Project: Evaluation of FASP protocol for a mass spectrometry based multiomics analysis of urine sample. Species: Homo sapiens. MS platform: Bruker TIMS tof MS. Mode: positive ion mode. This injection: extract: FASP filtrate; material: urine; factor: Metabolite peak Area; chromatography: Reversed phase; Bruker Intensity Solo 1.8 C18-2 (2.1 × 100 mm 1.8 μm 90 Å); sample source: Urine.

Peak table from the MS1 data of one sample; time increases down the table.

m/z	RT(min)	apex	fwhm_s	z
557.119	9.75	3.8e3	5	1
496.157	9.75	2.4e3	10	-
397.108	9.75	2.4e3	10	1
299.193	9.75	2.1e3	5	-
260.128	9.75	2.1e3	6	-
371.107	9.75	1.8e3	9	-
428.310	9.75	1.8e3	4	1
602.291	9.76	5.8e3	8	1
204.084	9.76	5.3e3	7	-
306.133	9.76	4.3e3	4	1
413.211	9.76	2.7e3	12	-
328.115	9.76	2.5e3	5	1
288.122	9.76	2.2e3	14	-
146.025	9.76	1.8e3	5	-
223.166	9.77	4.9e3	17	-
156.136	9.77	4.3e3	8	1
403.224	9.77	2.6e3	12	-
327.118	9.77	1.9e3	8	-
202.141	9.78	5.6e3	8	-
453.203	9.78	2.3e3	11	1
481.219	9.78	2.2e3	6	1
55.053	9.79	2.4e3	9	-
302.171	9.80	9.1e3	9	-
318.169	9.80	3.5e3	7	-
115.052	9.80	2.5e3	17	-
529.288	9.81	2.1e3	6	1
413.174	9.82	4.6e3	4	-
160.131	9.85	3.3e3	8	-
239.161	9.85	2.5e3	16	-
114.126	9.86	5.4e3	8	-
224.123	9.86	4.9e3	8	1
534.320	9.86	3.4e3	8	1
312.080	9.87	8.6e3	8	1
624.330	9.87	6.4e3	9	1
448.300	9.87	2.6e3	9	-
285.180	9.87	2.1e3	7	-
500.182	9.87	2.1e3	9	1
272.088	9.88	2.4e3	8	1
303.174	9.88	2.2e3	8	-
480.214	9.89	9.0e3	5	-
304.187	9.89	2.8e3	10	-
329.152	9.89	2.4e3	5	-
353.152	9.89	1.8e3	8	-
384.269	9.90	2.2e3	7	1
529.255	9.90	1.7e3	8	1
310.161	9.91	2.1e3	9	-
233.078	9.94	7.6e3	9	1
569.119	9.94	6.6e3	9	1
189.161	9.94	3.0e3	10	-
335.087	9.94	3.0e3	9	1
323.087	9.94	2.3e3	8	-
334.160	9.94	2.0e3	10	-
437.172	9.94	1.7e3	13	-
411.195	9.95	5.2e3	9	-
255.207	9.95	4.4e3	9	1
303.191	9.95	3.6e3	8	-
437.209	9.95	3.3e3	8	-
547.137	9.95	3.0e3	8	-
173.057	9.95	2.9e3	10	1
355.112	9.95	2.6e3	8	-
203.177	9.95	2.3e3	8	-
217.156	9.95	2.1e3	8	-
185.057	9.96	4.5e3	8	1
342.259	9.96	4.0e3	8	-
219.171	9.96	2.0e3	7	1
287.196	9.96	1.9e3	10	-
251.124	9.97	2.5e3	9	1
215.067	9.97	2.1e3	9	-
295.223	9.98	1.8e3	8	-
571.134	10.00	9.1e3	10	1
289.186	10.00	3.4e3	7	-
566.179	10.00	2.8e3	10	-
263.160	10.00	1.8e3	9	-
247.177	10.01	6.0e3	7	1
613.387	10.01	3.6e3	6	1
233.114	10.01	2.1e3	9	-
180.099	10.02	2.5e3	7	-
371.107	10.03	3.8e3	10	-
261.203	10.03	3.3e3	5	-
243.192	10.03	2.8e3	6	-
393.185	10.03	2.7e3	9	-
452.191	10.03	2.7e3	4	-
207.172	10.03	2.0e3	6	-
555.302	10.04	8.2e3	5	1
459.214	10.04	7.9e3	10	-
401.212	10.04	6.8e3	11	-
205.177	10.04	5.2e3	9	-
271.202	10.04	3.7e3	11	1
419.222	10.04	2.4e3	5	1
291.116	10.05	8.9e3	7	1
225.182	10.05	4.4e3	10	-
253.192	10.05	1.8e3	9	-
476.185	10.06	5.0e3	11	1
557.318	10.06	3.9e3	5	1
305.181	10.06	2.7e3	8	-
381.207	10.06	2.3e3	10	1
735.545	10.11	4.8e3	4	1
93.053	10.11	3.5e3	8	-
256.260	10.11	3.1e3	5	-
404.192	10.11	2.7e3	10	-
500.242	10.12	2.3e3	10	-
460.218	10.12	2.0e3	4	1
505.198	10.14	4.2e3	9	-
289.176	10.14	3.0e3	7	1
71.084	10.14	1.8e3	11	-
306.202	10.15	5.5e3	5	-
307.188	10.15	2.3e3	5	-
191.104	10.15	1.8e3	5	-
299.192	10.18	4.2e3	10	1
285.163	10.18	3.9e3	5	1
212.235	10.18	2.3e3	5	1
230.673	10.18	2.1e3	3	-
255.207	10.18	2.9e3	10	-
367.215	10.19	3.1e3	5	1
531.303	10.20	3.6e3	5	1
237.182	10.20	3.0e3	12	-
303.080	10.20	2.3e3	9	-
429.179	10.21	4.7e3	7	1
407.198	10.21	4.3e3	7	1
317.243	10.21	2.0e3	9	-
61.039	10.22	6.0e3	11	-
177.037	10.22	5.0e3	9	-
139.146	10.22	3.3e3	9	-
159.026	10.22	2.9e3	9	-
315.176	10.22	2.8e3	10	1
57.069	10.22	2.6e3	9	-
235.129	10.22	1.7e3	9	-
301.195	10.23	2.6e3	9	-
490.200	10.23	2.5e3	10	1
453.203	10.23	2.0e3	11	1
357.173	10.23	2.0e3	9	-
289.212	10.24	4.6e3	9	1
334.290	10.24	3.5e3	5	1
368.274	10.24	2.5e3	5	1
373.268	10.24	2.1e3	8	-
293.132	10.25	5.3e3	7	1
321.174	10.26	5.4e3	9	1
288.286	10.26	4.1e3	11	-
344.274	10.26	3.0e3	5	-
242.245	10.26	2.3e3	6	-
327.139	10.26	2.1e3	9	-
411.157	10.26	1.8e3	12	-
62.059	10.26	1.7e3	10	-
367.131	10.27	8.8e3	10	1
371.142	10.29	1.9e3	8	-
251.122	10.30	3.8e3	10	1
83.084	10.30	2.9e3	10	-
199.018	10.30	2.5e3	11	-
299.233	10.30	2.5e3	6	-
353.189	10.31	3.0e3	18	-
533.265	10.31	2.4e3	11	-
393.218	10.31	1.9e3	11	-
340.111	10.32	5.5e3	9	1
519.213	10.32	4.5e3	9	-
295.147	10.32	4.4e3	7	-
577.217	10.32	2.3e3	8	-
514.258	10.32	2.2e3	9	1
465.242	10.33	3.6e3	5	-
321.201	10.33	2.8e3	9	1
318.129	10.35	4.4e3	9	1
251.197	10.35	2.4e3	5	-
485.229	10.36	4.2e3	5	-
427.226	10.36	2.9e3	5	-
409.216	10.36	2.4e3	9	1
269.207	10.36	1.7e3	4	-
57.069	10.37	7.8e3	2	-
45.033	10.37	7.1e3	3	-
165.089	10.37	6.3e3	5	-
69.069	10.37	5.6e3	3	-
55.053	10.37	5.0e3	3	-
487.224	10.37	4.5e3	4	1
81.069	10.37	4.4e3	3	-
195.135	10.37	4.2e3	3	-
277.138	10.37	4.2e3	2	-
71.085	10.37	4.1e3	3	-
197.078	10.37	4.0e3	3	-
67.053	10.37	3.7e3	3	-
43.054	10.37	3.6e3	2	-
201.052	10.37	3.1e3	5	1
253.192	10.37	2.7e3	3	-
309.200	10.37	2.5e3	3	-
255.207	10.37	2.4e3	4	-
38.963	10.37	2.2e3	3	-
300.156	10.37	2.2e3	2	-
73.027	10.37	2.2e3	4	-
187.146	10.37	2.0e3	2	-
79.053	10.37	1.9e3	3	-
147.115	10.37	1.9e3	3	-
121.100	10.37	1.8e3	3	-
135.115	10.37	1.8e3	6	-
491.255	10.38	2.5e3	10	-
357.274	10.39	4.2e3	5	-
413.174	10.39	2.6e3	5	-
320.185	10.39	2.5e3	5	-
379.206	10.39	2.3e3	9	1
288.286	10.41	5.0e3	5	1
266.169	10.43	4.2e3	8	-
288.249	10.43	3.7e3	6	1
451.262	10.43	3.2e3	9	-
319.186	10.43	2.1e3	7	-
